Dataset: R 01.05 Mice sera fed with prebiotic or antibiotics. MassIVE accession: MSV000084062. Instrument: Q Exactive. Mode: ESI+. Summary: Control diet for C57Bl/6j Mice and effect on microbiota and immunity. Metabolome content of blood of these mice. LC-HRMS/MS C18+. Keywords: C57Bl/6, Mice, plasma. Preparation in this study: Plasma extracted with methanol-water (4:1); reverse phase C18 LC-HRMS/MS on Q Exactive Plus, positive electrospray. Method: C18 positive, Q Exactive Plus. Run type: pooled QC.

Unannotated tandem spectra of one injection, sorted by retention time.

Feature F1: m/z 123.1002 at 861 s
80.0584	1
82.0534	1
83.0612	2
86.0100	1
123.1004	100

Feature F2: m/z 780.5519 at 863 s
55.0553	17
56.0504	10
57.0709	38
60.0816	4
67.0551	42
69.0708	13
71.0738	24
71.0864	14
79.0549	9
81.0707	38
83.0863	7
85.1020	9
86.0972	100
93.0706	5
95.0862	25
97.1017	7
109.1017	7
123.1172	6
125.0005	8
146.9820	88
184.0737	15
780.5512	84

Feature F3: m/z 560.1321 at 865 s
172.9059	4
290.9162	5
371.8629	5
483.6617	5
560.1328	100

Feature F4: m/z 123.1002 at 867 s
80.0583	1
83.0611	1
86.0341	1
108.0768	1
123.1003	100

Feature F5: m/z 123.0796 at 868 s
68.9336	49
83.0612	100

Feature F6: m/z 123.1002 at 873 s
80.0583	1
83.0610	2
123.1003	100

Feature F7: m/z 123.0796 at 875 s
80.0583	47
83.0612	100
108.0698	30

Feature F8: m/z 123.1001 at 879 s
62.9358	1
81.0707	1
82.0531	1
82.0660	1
83.0612	2
123.1004	100

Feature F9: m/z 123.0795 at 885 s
82.0532	100
83.0611	29

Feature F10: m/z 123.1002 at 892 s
80.0586	1
82.0531	1
83.0610	2
93.9042	1
123.1002	100

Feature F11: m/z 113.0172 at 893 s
51.0486	33
55.0549	44
58.0662	63
71.0226	35
83.0611	100
109.8446	34

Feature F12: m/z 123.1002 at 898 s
80.0583	1
81.0709	1
82.0533	1
82.0658	1
83.0611	1
86.9274	1
100.1208	1
108.0768	1
123.1003	100

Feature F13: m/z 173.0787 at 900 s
58.0659	11
64.9525	5
86.0972	9
90.9777	13
100.1128	6
132.0811	15
145.0975	8
146.0889	6
155.1004	6
173.0787	100

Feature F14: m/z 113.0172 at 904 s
58.0658	100
83.0611	77

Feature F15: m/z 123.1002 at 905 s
71.0427	1
82.0533	3
83.0610	3
111.9284	1
123.1005	100

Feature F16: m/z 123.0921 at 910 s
82.0534	7
82.0659	4
83.0612	10
123.0921	100

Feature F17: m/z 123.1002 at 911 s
80.0586	1
81.0708	1
82.0533	27
83.0609	3
123.1004	100

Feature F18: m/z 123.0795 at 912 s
75.0672	21
82.0533	100
82.0657	27
83.0615	53

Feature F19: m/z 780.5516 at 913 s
55.0551	16
56.0504	14
57.0708	47
67.0551	48
69.0707	16
71.0738	29
71.0864	16
79.0550	8
81.0706	38
83.0863	9
85.1019	10
86.0972	100
93.0706	7
95.0863	35
107.0862	5
109.1016	12
123.1173	5
124.9998	7
146.9820	95
184.0735	15
597.4794	6
780.5507	75

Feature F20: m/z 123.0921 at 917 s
80.0583	3
82.0533	9
82.0658	3
82.0738	3
83.0612	6
123.0922	100

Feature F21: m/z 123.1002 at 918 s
76.0940	1
80.0583	1
82.0534	2
82.0658	1
83.0612	2
123.1004	100

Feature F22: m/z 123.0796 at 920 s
71.8757	25
82.0533	100
82.0660	54
83.0612	72

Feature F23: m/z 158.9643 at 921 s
58.0659	3
72.0452	3
72.0816	2
90.9774	100

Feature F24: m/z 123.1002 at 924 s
56.9983	1
69.0245	1
80.0582	1
83.0611	2
123.1002	100

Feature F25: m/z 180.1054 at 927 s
57.9357	5
60.0817	35
68.0472	2
78.9853	3
82.0291	2
96.9958	35
115.0064	2
116.9724	12
120.0115	6
139.9881	8
180.1053	100

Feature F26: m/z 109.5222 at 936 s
60.8147	57
66.4639	54
68.0508	68
68.7339	100

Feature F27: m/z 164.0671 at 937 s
62.9122	3
72.9381	6
81.9361	8
82.0145	15
100.0250	100
100.9542	5
113.9643	7
118.0354	35
123.0408	44
124.0877	3
132.0685	4
135.0756	3
140.9727	46
141.0511	13

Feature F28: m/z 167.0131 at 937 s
51.9409	16
67.9358	32
83.9304	11
84.9384	40
84.9605	100
85.9462	14
102.9488	49
102.9565	7
102.9710	11
103.9567	8
117.9597	6
118.9434	15
125.9646	66
125.9730	8
125.9871	6
126.9725	13
140.9517	24
140.9751	16
142.9674	13
143.9656	20
143.9759	10
146.9748	7

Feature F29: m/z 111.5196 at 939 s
57.9358	100
59.9313	35
75.9361	52
88.0050	76
89.0028	54
100.0118	40

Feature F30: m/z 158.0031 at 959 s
55.9353	76
70.9587	4
72.9380	12
78.9979	19
88.9693	6
90.9484	7
97.0083	65
106.9925	45
107.9509	5
112.1125	2
117.9598	5
120.0239	4
125.0029	100
125.9614	5
128.9511	23
130.0080	5
135.9456	11
141.0184	3
146.9615	14
148.0190	8
153.9562	6
158.0032	3

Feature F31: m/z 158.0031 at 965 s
55.9353	96
70.9586	3
72.9380	17
76.9338	4
78.9979	18
88.9692	7
90.9484	8
97.0083	63
106.9925	46
107.9511	5
117.9598	5
120.0241	3
125.0030	100
125.9614	7
128.9512	25
130.0081	3
135.9455	13
141.0184	3
146.9616	15
148.0185	5
153.9564	6
158.0032	3

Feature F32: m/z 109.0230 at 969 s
53.9400	11
55.9352	21
67.0551	14
67.9966	16
70.9428	25
72.9379	85
86.0072	31
87.0048	100
88.9531	12
90.9483	32
95.0122	5
96.0103	9

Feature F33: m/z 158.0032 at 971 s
55.9353	85
70.9587	4
71.9301	4
72.9380	14
76.9338	4
78.9978	16
88.9693	7
90.9484	8
97.0083	65
106.9925	47
107.9511	5
111.9688	4
117.9601	5
125.0029	100
125.9613	6
128.9512	23
130.0084	4
135.9458	12
146.9616	15
148.0189	4
153.9565	8
158.0032	4

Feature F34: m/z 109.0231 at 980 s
53.9401	6
55.9353	18
67.0550	15
70.9426	22
71.9301	4
71.9411	8
72.9379	75
77.9995	11
86.0072	35
87.0048	100
88.9531	11
90.9484	34
95.0120	4
96.0098	19

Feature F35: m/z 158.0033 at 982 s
54.9478	3
55.9354	73
70.9428	4
71.9303	4
72.9381	13
76.9339	3
78.9978	16
88.9692	7
89.9408	3
90.9485	6
97.0084	56
106.9926	49
107.9508	6
111.9690	8
117.9599	5
125.0030	100
125.9613	5
128.9512	20
129.9795	4
135.9458	12
146.9617	13
153.9565	8

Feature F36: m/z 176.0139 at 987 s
55.9354	56
70.9587	4
72.9380	11
78.9978	10
88.9692	10
90.9484	6
97.0083	48
102.0556	5
106.9926	56
107.9512	5
113.9643	3
125.0030	100
125.9616	6
128.9512	35
130.0080	3
135.9456	21
146.9617	22
148.0188	5
153.9564	10
158.0032	25
158.9620	6
176.0140	16

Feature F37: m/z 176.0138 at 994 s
55.9353	55
70.9587	4
72.9381	10
78.9978	11
88.9692	10
90.9485	8
97.0083	42
102.0557	4
106.9925	45
107.9511	5
125.0030	100
125.9614	7
128.9512	31
130.0502	2
130.0654	3
135.9457	16
146.9615	21
148.0187	4
153.9561	12
158.0034	21
158.9620	6
176.0139	11

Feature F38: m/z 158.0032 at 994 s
53.0396	3
54.9479	5
55.9353	72
70.9427	7
70.9586	3
71.9302	3
72.9380	14
76.9338	3
78.9978	16
88.9692	5
90.9485	8
97.0083	59
106.9926	47
107.9510	6
111.9689	11
125.0029	100
125.9615	5
128.9511	23
129.9796	4
135.9457	11
146.9616	11
153.9559	7

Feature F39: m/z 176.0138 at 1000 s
55.9353	55
70.9588	5
72.9380	9
78.9977	13
88.9693	8
90.9484	7
97.0083	42
102.0558	4
106.9925	46
107.9511	4
125.0029	100
125.9616	6
128.9511	35
130.0082	3
130.0650	3
135.9456	14
146.9616	23
148.0188	4
153.9562	10
158.0030	23
158.9617	7
176.0137	10

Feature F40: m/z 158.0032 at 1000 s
53.0395	3
54.9478	3
55.9353	68
70.9426	8
72.9380	10
76.9337	2
78.9978	16
88.9530	4
88.9691	6
90.9482	6
97.0083	56
106.9925	48
107.9510	4
111.9690	10
117.9601	3
125.0029	100
125.9614	5
128.9511	16
129.9793	2
135.9457	10
146.9615	13
153.9566	5

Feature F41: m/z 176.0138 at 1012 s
55.9353	56
70.9588	4
72.9380	9
78.9978	12
88.9691	11
89.9405	3
90.9485	6
97.0083	47
102.0557	4
106.9925	51
107.9511	5
125.0029	100
125.9615	7
128.9512	36
130.0086	3
130.0503	3
135.9456	16
146.9616	22
153.9562	12
158.0031	25
158.9617	7
176.0138	12

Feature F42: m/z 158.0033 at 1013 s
54.9477	4
55.9353	64
70.9426	8
72.9379	11
78.9977	18
88.9531	4
88.9693	4
89.9404	2
90.9484	7
95.0497	3
97.0083	65
106.9925	47
107.9509	4
111.9688	12
125.0029	100
125.9618	5
128.9511	16
129.9792	5
135.9457	9
146.9615	11
153.9561	5
158.0038	2

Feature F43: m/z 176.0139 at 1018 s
55.9353	53
70.9587	3
72.9381	7
78.9978	10
88.9692	9
90.9484	4
97.0083	46
102.0555	3
106.9925	50
107.9513	6
120.0243	2
125.0029	100
125.9614	5
128.9511	35
130.0495	3
135.9456	15
146.9614	23
148.0189	3
153.9558	9
158.0032	24
158.9620	6
176.0136	13

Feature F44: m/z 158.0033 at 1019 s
53.0395	3
54.9478	7
55.9353	67
70.9427	7
72.9380	11
78.9978	17
88.9531	4
88.9690	3
90.9484	6
97.0082	66
106.9925	51
107.9510	4
111.9689	14
117.9599	2
125.0029	100
125.9614	5
128.9511	16
129.9793	4
135.9455	9
141.0185	3
146.9613	11
153.9562	6

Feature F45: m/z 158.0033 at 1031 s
53.0395	4
53.9399	2
54.9478	6
55.9353	60
70.9426	10
72.9379	9
78.9978	16
88.9533	5
88.9691	5
90.9484	8
97.0083	68
106.9925	49
107.9512	4
111.9688	15
112.0764	2
125.0029	100
125.9613	7
128.9512	16
129.9792	5
135.9455	10
146.9614	11
153.9562	6

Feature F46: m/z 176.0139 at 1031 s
55.9353	56
70.9587	5
72.9380	9
78.9978	11
88.9689	8
90.9484	9
97.0083	43
102.0557	4
105.9354	2
106.9926	47
107.9512	4
125.0030	100
125.9610	6
128.9511	35
130.0655	3
135.9457	14
146.9615	23
148.0187	3
153.9561	11
158.0030	29
158.9615	6
176.0139	11

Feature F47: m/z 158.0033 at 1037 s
53.0395	4
54.9479	5
55.9353	59
70.9426	12
72.9380	12
78.9978	16
88.9530	5
88.9691	5
90.9482	5
95.0499	3
97.0083	65
106.9925	48
107.9509	5
111.9688	13
125.0029	100
125.9617	4
128.9512	18
129.9793	6
135.9456	11
141.0185	3
146.9615	12
153.9562	6

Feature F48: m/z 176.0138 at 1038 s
55.9353	52
70.9587	4
72.9380	7
78.9979	13
88.9693	7
90.9484	5
97.0083	48
102.0558	4
106.9926	53
107.9511	6
125.0030	100
125.9615	6
128.9512	36
130.0083	2
135.9456	18
146.9616	23
148.0189	4
152.9975	2
153.9566	11
158.0031	24
158.9620	6
176.0142	11

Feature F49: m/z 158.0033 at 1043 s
53.0396	5
54.9478	6
55.9353	54
70.9427	10
72.9379	7
78.9978	16
88.9530	4
88.9690	5
90.9483	4
95.0498	3
97.0083	57
106.9926	48
107.9510	3
111.9689	16
125.0030	100
125.9616	3
128.9512	11
129.9792	6
135.9456	11
141.0186	3
146.9617	9
153.9562	6

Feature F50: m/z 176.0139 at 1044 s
55.9354	52
69.0404	3
70.9586	4
72.9380	9
78.9978	12
88.9693	7
90.9483	5
97.0083	44
102.0556	4
106.9926	47
107.9511	5
125.0030	100
125.9615	5
128.9512	35
130.0503	2
135.9457	15
146.9617	23
148.0186	3
153.9568	7
158.0031	28
158.9616	5
176.0139	12

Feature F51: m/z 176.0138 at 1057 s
55.9353	59
70.9586	4
71.9300	3
72.9380	7
78.9978	12
88.9692	11
90.9484	10
97.0083	52
102.0556	4
106.9925	60
107.9511	4
113.9641	2
125.0029	100
125.9612	7
128.9511	34
135.9457	17
146.9617	24
148.0188	3
153.9561	10
158.0032	27
158.9617	5
176.0135	16

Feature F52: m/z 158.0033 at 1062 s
53.0396	5
54.9478	5
55.9354	47
70.9427	9
72.9381	7
78.9978	14
88.9531	3
88.9692	3
90.9484	4
95.0498	3
97.0083	62
106.9926	44
107.9511	3
111.9689	14
125.0030	100
125.9616	4
128.9512	14
129.9789	5
135.9459	7
141.0184	3
146.9617	8
153.9562	5

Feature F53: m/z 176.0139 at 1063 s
55.9353	50
72.9380	5
78.9978	11
88.9692	7
90.9486	5
97.0083	50
102.0556	3
106.9926	53
107.9512	4
125.0029	100
125.9614	6
128.9511	29
130.0088	2
130.0508	2
130.0653	2
135.9456	13
146.9615	20
148.0186	3
153.9566	8
158.0031	25
158.9620	4
176.0139	12

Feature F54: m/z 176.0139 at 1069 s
55.9354	38
70.9587	3
72.9380	6
78.9979	12
88.9693	7
90.9485	5
97.0083	50
102.0555	3
106.9926	51
107.9512	4
125.0030	100
125.9613	5
128.9513	23
130.0657	2
135.9458	14
146.9616	16
153.9560	6
158.0033	25
158.9615	4
176.0141	10

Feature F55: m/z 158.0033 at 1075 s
53.0396	5
54.9478	5
55.9354	46
70.9427	7
72.9380	8
78.9979	16
88.9532	3
88.9691	3
90.9484	5
95.0499	3
97.0083	64
106.9926	49
111.9689	11
125.0030	100
125.9612	3
128.9512	13
129.9792	4
135.9458	6
141.0185	2
146.9617	9
153.9561	5
158.0035	3
